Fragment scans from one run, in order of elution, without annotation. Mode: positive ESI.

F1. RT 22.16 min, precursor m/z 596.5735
high (40-100%): 133.0858 184.0907 202.7920 339.9781

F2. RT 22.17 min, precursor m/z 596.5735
high (40-100%): 579.5409
mid (10-40%): 467.4305 523.5024 537.2256 538.4789 578.4856
low (0-10%): 124.1045 309.1291 311.3194 355.3538 425.0580 459.3340 483.4413 494.3647 508.5073 522.6829 535.3000 536.2787 553.2130 561.4780 577.5944 587.5079

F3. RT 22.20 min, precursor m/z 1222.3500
high (40-100%): 355.1675 503.0236 1137.9642 1162.3102 1186.3844 1187.2181
mid (10-40%): 280.9326 372.0777 429.1896 431.1341 505.1903 795.6514 809.0029 886.9840 955.6480 987.5536 1026.6323 1059.6292 1072.3882 1121.3308 1126.0159 1137.3562

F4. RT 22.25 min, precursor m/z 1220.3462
high (40-100%): 1136.8043 1162.5071 1185.5547 1186.4971
mid (10-40%): 429.0290 429.9321 446.0905 570.6602 594.4170 620.0851 646.6419 749.6408 829.7159 1035.7614 1058.8113 1061.1790 1062.8134 1071.9915 1136.0892 1163.6827 1183.2537 1204.2075

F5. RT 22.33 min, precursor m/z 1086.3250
high (40-100%): 739.6723 1026.9304 1029.6577 1038.2888 1051.8726 1069.5817
mid (10-40%): 313.2636 411.1489 503.2078 694.3185 731.0485 774.3754 781.2830 805.6039 941.6769 977.3811 984.7008 987.3037 1002.6104 1051.2601 1068.6372 1075.1995

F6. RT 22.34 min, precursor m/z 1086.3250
high (40-100%): 1001.2849 1028.4696 1037.2692 1057.2391 1067.9196
mid (10-40%): 284.1057 341.1311 355.1698 429.2665 482.2363 732.7309 774.4953 834.4208 878.7827 912.8638 924.2764 928.6667 1000.0220 1012.2595 1025.8829 1026.7390 1042.6608

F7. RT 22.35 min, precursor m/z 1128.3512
high (40-100%): 649.6204 1028.6620 1044.5201 1093.4913 1111.9232
mid (10-40%): 459.3141 481.2738 541.4804 574.3799 643.4201 769.5562 812.5246 817.7124 941.9404 984.6895 997.4284 1045.5168 1071.8521 1097.8794 1102.2906 1107.4962 1110.6624

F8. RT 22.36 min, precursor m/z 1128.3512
high (40-100%): 1110.7571
mid (10-40%): 281.1214 375.1874 509.3321 511.9653 548.3373 767.7186 772.7454 784.7894 812.3915 860.6016 1001.0999 1027.6071 1038.4576 1043.5140 1060.9154 1065.4731 1068.2557 1070.0237 1070.6743 1103.3176 1109.8840

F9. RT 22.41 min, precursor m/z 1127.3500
high (40-100%): 826.5576 998.9080 1067.3804 1109.1764 1109.9111
mid (10-40%): 509.1949 638.7795 673.7935 680.3681 813.1765 819.8226 829.7621 831.6671 844.2881 854.8118 972.9433 989.1188 1011.7590 1042.7980 1057.8757 1074.8655 1076.9177

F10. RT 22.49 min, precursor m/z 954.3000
high (40-100%): 237.0800
mid (10-40%): 238.0806 239.0764
low (0-10%): 163.0609 207.0691 223.0644 311.0986

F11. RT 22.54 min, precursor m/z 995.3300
high (40-100%): 714.8320 741.6620 810.1589 933.0057 935.7410 937.4201 976.2191 977.2828
mid (10-40%): 613.2476 699.9724 701.4819 733.5621 740.5297 776.7528 821.7831 832.5185 863.7998 907.1703 910.6174 933.7411 934.9000 977.8878

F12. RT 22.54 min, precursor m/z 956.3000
high (40-100%): 237.0801 238.0805 239.0765
low (0-10%): 163.0607 207.0692 223.0649 224.0645 240.0779 311.0989 312.1001 313.0963

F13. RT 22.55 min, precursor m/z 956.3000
high (40-100%): 907.2866
mid (10-40%): 906.3981
low (0-10%): 237.0768 238.1630 239.0719

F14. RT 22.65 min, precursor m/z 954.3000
high (40-100%): 237.0798
mid (10-40%): 238.0804 239.0762
low (0-10%): 163.0610 207.0683 223.0643 264.2697 311.0999

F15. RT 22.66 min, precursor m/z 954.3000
high (40-100%): 905.3203
mid (10-40%): 904.7043
low (0-10%): 237.0217 238.1021 239.1299 609.2805 683.3138 903.4882

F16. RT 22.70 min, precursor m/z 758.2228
high (40-100%): 149.0452 221.0848 281.0518 299.0623 341.0185 355.0706 359.0294 415.0376
mid (10-40%): 147.0660 225.0434 239.0957 285.0104 326.9664 344.9768 429.0895
low (0-10%): 167.0557 207.0330 266.9998 295.1036 400.9852 475.0052 503.1075

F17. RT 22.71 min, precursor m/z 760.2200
high (40-100%): 149.0453 184.0739 221.0849 281.0518 282.0528 299.0624 341.0189
mid (10-40%): 147.0661 225.0437 283.0493 300.0632 301.0603 342.0188 343.0166 355.0703 356.0714 357.0688 359.0301 361.0270 415.0375 416.0386 417.0359

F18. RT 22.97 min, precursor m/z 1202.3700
high (40-100%): 780.8070 839.7366 853.6073 974.6748 1117.5784 1142.9962 1184.8718
mid (10-40%): 453.4183 611.7028 833.2464 838.5306 867.7139 921.5585 972.6707 1030.6387 1052.6198 1142.1422 1158.9624 1163.7939 1168.2906 1184.0336 1185.5630

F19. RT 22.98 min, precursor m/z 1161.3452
high (40-100%): 429.1364 812.7332 813.6888 877.5599 1044.5579 1097.4061 1101.8949 1102.7543 1103.8948 1104.6189 1113.2614 1125.7488 1127.4785 1144.0117
mid (10-40%): 890.3779 904.2754 914.7708 1088.4861 1099.7987 1123.5471 1126.6265 1144.8800

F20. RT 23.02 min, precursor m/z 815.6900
high (40-100%): 184.0379
mid (10-40%): 185.0389 797.7004
low (0-10%): 186.0633 796.6586

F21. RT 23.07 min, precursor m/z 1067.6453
high (40-100%): 843.3956 899.4578 955.5201
mid (10-40%): 787.3327 1011.5842

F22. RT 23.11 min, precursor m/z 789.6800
high (40-100%): 184.0399
mid (10-40%): 185.0076 771.6793
low (0-10%): 186.0432 733.3143

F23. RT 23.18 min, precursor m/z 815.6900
high (40-100%): 184.0623
mid (10-40%): 185.0422 797.7176
low (0-10%): 186.0333 796.7352

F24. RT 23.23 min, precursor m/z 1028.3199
high (40-100%): 237.0801
mid (10-40%): 238.0807 239.0766
low (0-10%): 163.0608 207.0695 223.0642 281.0529 311.0991

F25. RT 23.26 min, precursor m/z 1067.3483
high (40-100%): 1011.6130
mid (10-40%): 955.7434
low (0-10%): 796.8188 835.7651 875.9436 877.5142 1007.7597 1008.8171 1009.8711 1012.9918 1031.8782 1049.2212 1050.2141

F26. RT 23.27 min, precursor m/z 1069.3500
high (40-100%): 787.5967 788.5256 1013.7537
mid (10-40%): 353.3356 504.1228 753.4278 760.0850 784.5452 812.6821 813.6606 993.8018 1009.7815 1011.8310 1050.7058 1051.7358
low (0-10%): 918.8689 925.9075 957.7020 1017.8040 1026.1201 1037.8077 1041.3278

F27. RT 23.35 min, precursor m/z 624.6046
high (40-100%): 478.4190 566.8932 568.3234 606.5338 616.0125
mid (10-40%): 195.1146 257.1369 354.9355 381.4128 384.3888 483.2327 536.3446 551.6162 561.8283 564.4448 565.4010 581.0542 581.9869 588.4750 594.1762 596.2582 607.3336

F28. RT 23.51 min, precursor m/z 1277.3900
high (40-100%): 717.5182 1217.1893
mid (10-40%): 330.2508 629.2975 650.4986 824.7222 948.7017 1161.4841 1171.7809 1181.8822 1189.0607 1192.0203 1192.7303 1194.8921 1218.0601 1230.3743 1236.7595 1239.8702 1241.5500 1258.5880 1259.5916 1260.3979

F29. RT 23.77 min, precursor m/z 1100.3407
high (40-100%): 237.0798
mid (10-40%): 238.0807
low (0-10%): 179.0411 223.0633 346.2954 404.1596 452.9120 453.0168 488.1980 495.7218 497.2269 516.8201 580.5710 646.4191 794.4572 1039.6620 1044.8295

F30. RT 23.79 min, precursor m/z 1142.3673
high (40-100%): 798.5969 823.7360 993.5452 1083.1130 1083.8068 1085.2130 1113.6283 1125.0581
mid (10-40%): 559.5186 689.5651 700.5391 777.5052 783.7360 788.8914 797.5439 811.6044 975.8392 1017.9122 1057.9359 1058.9825 1092.8671 1128.7792

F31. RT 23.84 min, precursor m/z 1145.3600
high (40-100%): 888.8055 915.1334 1060.5688 1077.6459 1087.0199 1095.0559 1101.8582
mid (10-40%): 653.7557 820.7977 823.6647 824.8046 836.7946 863.7041 865.8029 893.7152 1013.9717 1027.8268 1041.7996 1045.4805 1085.5667 1103.7872 1127.1340

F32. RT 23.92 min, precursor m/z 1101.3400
high (40-100%): 1052.1565
low (0-10%): 236.9609 830.3012 1050.6951

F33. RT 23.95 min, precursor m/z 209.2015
high (40-100%): 139.1066 149.0297 167.0561 182.2269 191.0585 209.2051
mid (10-40%): 100.1236 152.1322 153.1461 192.2477
low (0-10%): 69.0143 125.1386 135.1682 138.1334 151.1760 163.1456 168.0825

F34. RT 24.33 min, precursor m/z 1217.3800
high (40-100%): 851.2360 934.5114 1041.6465 1101.8698 1154.9426 1157.6085 1178.9869 1199.9849
mid (10-40%): 813.6887 825.6458 871.4651 963.9623 971.0722 992.6203 1073.9664 1088.9891 1115.5203 1116.1240 1131.8121 1153.5352 1177.7838 1180.1893

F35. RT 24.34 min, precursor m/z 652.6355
high (40-100%): 297.3010 311.2904 634.7551
mid (10-40%): 635.5605
low (0-10%): 283.2537 325.2630 346.2902 356.4396 385.3129 525.2575 565.1473 567.8805 578.4292 588.3153 591.2915 592.6494 593.9750 594.6022 596.2640 604.5712 633.9117 636.3484

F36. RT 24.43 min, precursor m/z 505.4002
high (40-100%): 487.2995 496.9649
mid (10-40%): 252.9579 417.1757 420.2076 445.1661 447.1304 488.2981 496.1807
low (0-10%): 281.1717 282.0397 283.0692 299.8322 409.8940 420.9955 446.1558 447.8609 459.7114 463.1016 469.2856 470.1513 498.0201

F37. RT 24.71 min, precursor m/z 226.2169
high (40-100%): 86.1007 100.1039 141.0730 166.0905 167.1736 208.1050
mid (10-40%): 123.1618 150.1401 168.1731 169.1741 180.1634 209.2037
low (0-10%): 57.9845 125.9422 127.0436 140.1260 143.1557 155.1592 185.0316 198.2181

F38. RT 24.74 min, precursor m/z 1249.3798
high (40-100%): 237.0800
mid (10-40%): 223.0645 238.0812
low (0-10%): 93.9194 142.8705 163.0633 197.2482 199.7928 214.7894 275.1727 292.0340 311.0987 387.8576 413.9969 510.9570 525.1757 530.7461 540.4775 1144.6848

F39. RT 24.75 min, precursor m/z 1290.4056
high (40-100%): 1091.1365 1163.8844 1178.3713 1207.1493 1243.2344 1256.2542 1271.5540 1272.2192 1272.9818
mid (10-40%): 679.5384 713.7141 1136.0494 1141.8058 1205.9908 1231.5651 1241.9822 1246.0459 1255.5823 1273.7786
low (0-10%): 779.7568 1253.8989

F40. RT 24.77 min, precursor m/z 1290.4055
high (40-100%): 540.0454 934.1202 1008.0128 1011.8389 1104.6373 1126.1028 1130.4414 1205.7927 1227.7268 1228.3754 1230.0001 1242.0454 1244.2019 1271.6610 1272.8770
mid (10-40%): 924.6930 955.6899 1020.7004 1157.8762 1204.7256 1230.7720 1231.9445

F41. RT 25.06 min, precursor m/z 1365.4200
high (40-100%): 1215.8170 1280.1913 1307.0123 1347.8091 1349.5527
mid (10-40%): 782.1989 923.4873 974.4015 1024.7083 1193.0834 1219.0143 1242.9749 1247.8997 1263.0680 1266.5896 1276.1345 1283.6840 1304.3098 1309.6812 1325.6604 1329.4028 1347.0374

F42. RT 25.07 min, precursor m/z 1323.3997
high (40-100%): 237.0800
mid (10-40%): 223.0646 238.0808
low (0-10%): 93.0288 163.0618 207.0692 225.0415 239.0777 311.0995 479.1020 479.9724 486.8660 491.5194 514.1131 576.5234 744.4403 850.4982 1119.3486 1189.8633

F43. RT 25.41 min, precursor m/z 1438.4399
high (40-100%): 1378.1654 1386.5150 1402.4210 1420.3228
mid (10-40%): 900.8401 1136.9784 1186.1072 1288.8602 1300.1902 1306.3800 1334.1095 1353.3206 1360.7305 1372.2015 1375.7222 1377.1265 1381.4285 1385.3984 1393.2258 1395.9503 1410.5732 1415.0615

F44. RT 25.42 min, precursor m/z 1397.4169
high (40-100%): 237.0800
mid (10-40%): 223.0644 238.0805
low (0-10%): 117.1347 157.9080 207.0686 225.0449 260.8812 311.0977 521.5297 568.9982 823.7876

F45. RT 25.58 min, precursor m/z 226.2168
high (40-100%): 100.1334 141.1169 166.1157 167.1360
mid (10-40%): 72.0846 123.1163 150.0796 168.1923 169.1221 208.1565
low (0-10%): 58.0002 109.0796 122.1068 128.1156 142.1103 151.1768 152.1757 165.1851 182.0970 184.1897 185.0660 198.2355

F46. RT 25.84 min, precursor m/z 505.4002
high (40-100%): 496.8875
mid (10-40%): 253.0334 446.9617 487.4138 488.3904 497.5576
low (0-10%): 227.2699 255.2638 267.0485 281.0733 283.1162 362.9754 393.1419 417.2779 420.4515 421.1755 424.0962 442.9560 445.2417 447.9255 464.1935 469.4028

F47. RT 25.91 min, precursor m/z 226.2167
high (40-100%): 100.1293 141.1579 166.1381 226.2148
mid (10-40%): 208.2360 209.2131
low (0-10%): 101.0497 150.1984 154.1404 155.1923 165.1389 184.2070 185.0608

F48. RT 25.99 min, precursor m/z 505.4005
high (40-100%): 497.0374 505.4029
mid (10-40%): 445.0998 447.2193 488.4093
low (0-10%): 253.1053 267.1012 269.2126 281.1465 301.1927 305.2974 309.8758 355.0240 387.2347 391.1925 405.3425 417.2264 421.2023 431.3237 448.1353 463.4102 469.3944

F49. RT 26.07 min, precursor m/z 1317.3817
high (40-100%): 1300.0077 1300.9640
mid (10-40%): 962.0966 1146.2349 1199.9097 1233.1522 1258.2786 1260.3821 1262.4089 1268.8439 1274.4268 1275.9954 1283.1000 1297.2227 1301.9708 1309.5441
low (0-10%): 1168.4342 1184.1385 1214.0168 1239.4608 1267.8644 1282.0015

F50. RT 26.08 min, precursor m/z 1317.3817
high (40-100%): 1298.9697 1299.9310
mid (10-40%): 937.8749 944.7808 983.2748 1036.1224 1138.8491 1143.2216 1157.1033 1167.8198 1185.8049 1231.9869 1232.7654 1241.1396 1257.2374 1259.9307 1270.1456 1281.4116 1300.8876
low (0-10%): 996.8132 1187.4471 1255.0121

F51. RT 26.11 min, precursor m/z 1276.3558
high (40-100%): 355.0477 356.0000 429.0734 430.0230 503.0448 1260.0331
mid (10-40%): 281.0927 340.9690 342.0247 504.1668 1244.0160
low (0-10%): 266.9680 282.0840 299.0395 324.8688 326.9354 358.9987 369.1098 415.0678 416.0119 578.1019 1241.8225

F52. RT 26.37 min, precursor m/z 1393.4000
high (40-100%): 1375.1405 1375.9865
mid (10-40%): 526.2485 575.2501 579.6705 847.6090 977.9769 986.0500 1044.6394 1196.2426 1200.0779 1243.2538 1261.7412 1303.8226 1333.1439 1335.5519 1337.2786 1343.4144 1355.0515 1356.8575 1359.0295 1377.0743

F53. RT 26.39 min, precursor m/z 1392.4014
high (40-100%): 1326.9028 1347.7633 1349.8667 1357.1501 1369.4561 1374.5585 1375.4576
mid (10-40%): 519.3870 587.4399 801.6200 981.8439 1029.6611 1055.9299 1064.0216 1205.0234 1260.1062 1315.1890 1318.2119 1328.8030 1344.4419 1362.7551 1384.2622

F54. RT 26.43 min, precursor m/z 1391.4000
high (40-100%): 1305.9279 1326.1332 1372.4713 1373.2903 1374.1211
mid (10-40%): 959.1442 1042.9689 1056.8682 1211.6860 1215.2200 1241.9377 1275.7189 1296.2267 1315.2628 1331.7369 1332.7825 1333.7213 1340.4877 1344.4508 1345.8905 1355.3488
low (0-10%): 1279.0319

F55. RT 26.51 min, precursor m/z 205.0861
high (40-100%): 205.0861
mid (10-40%): 129.8663

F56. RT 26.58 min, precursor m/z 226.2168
high (40-100%): 86.0918 100.0902 141.1547 166.0843 167.1823
mid (10-40%): 72.0675 150.1870 168.1786 169.1671 208.0471 209.2249
low (0-10%): 86.8741 124.1671 127.1439 128.0443 136.1062 152.1346 180.1709 184.0555 184.9914 192.2184

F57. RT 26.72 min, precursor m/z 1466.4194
high (40-100%): 1407.8507 1414.6130 1449.1781 1450.0748
mid (10-40%): 726.2114 958.2963 976.0421 1083.1907 1218.6266 1220.3750 1281.3726 1324.3082 1382.0194 1398.1239 1403.6191 1406.7987 1408.5095 1409.3411 1410.2885 1418.0841 1433.9351 1448.0664

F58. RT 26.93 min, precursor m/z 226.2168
high (40-100%): 86.0922 100.0976 166.0902 226.2201
mid (10-40%): 168.1648 208.1454 209.2452
low (0-10%): 124.0141 138.0695 143.9603 150.1602 152.1677 154.1816 155.1775 165.1897 180.1749 184.1516 185.1502 193.2351 198.2102

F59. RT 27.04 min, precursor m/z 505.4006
high (40-100%): 496.9918
mid (10-40%): 253.0862 445.3166 446.9519 487.3218 488.2971
low (0-10%): 268.9897 307.0810 367.2154 379.1779 385.2263 389.1775 392.8933 443.5291 457.3683 459.1355 460.8874 465.2816 469.3258 476.9641 493.7660 499.2964

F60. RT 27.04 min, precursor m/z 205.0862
high (40-100%): 205.0859
mid (10-40%): 177.0907

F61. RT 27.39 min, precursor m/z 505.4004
high (40-100%): 497.0881
mid (10-40%): 253.0876 447.1645 487.3672
low (0-10%): 217.2300 235.2461 321.1023 345.2837 362.3460 387.1838 388.2393 417.2227 429.3694 445.1500 446.0553 459.1994 461.2400 464.2385 469.1946 470.1993 488.2266 499.4549

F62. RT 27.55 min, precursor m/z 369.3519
high (40-100%): 135.1061 147.1313 161.1476 189.1945 203.1851 233.2062 243.2050 257.2291 259.2281 273.2360 287.2955 369.3556
mid (10-40%): 149.1193 175.1376 179.2018 205.2131 215.1805 217.1778 219.2191 229.2037 247.2595 313.2942

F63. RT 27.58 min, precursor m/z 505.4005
high (40-100%): 497.0585
mid (10-40%): 253.0243 487.3017 488.3226
low (0-10%): 199.1190 235.1026 267.0358 269.2342 280.9633 303.2943 365.2911 406.3380 417.0555 420.3341 421.1089 428.2255 429.4528 445.2859 446.1909 447.3147 448.1189 469.1714

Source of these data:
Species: Homo sapiens
Instrument: LTQ Velos ETD
Method: lipidomics LC-MS/MS positive mode
Clinical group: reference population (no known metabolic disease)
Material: cerebrospinal fluid
Dataset: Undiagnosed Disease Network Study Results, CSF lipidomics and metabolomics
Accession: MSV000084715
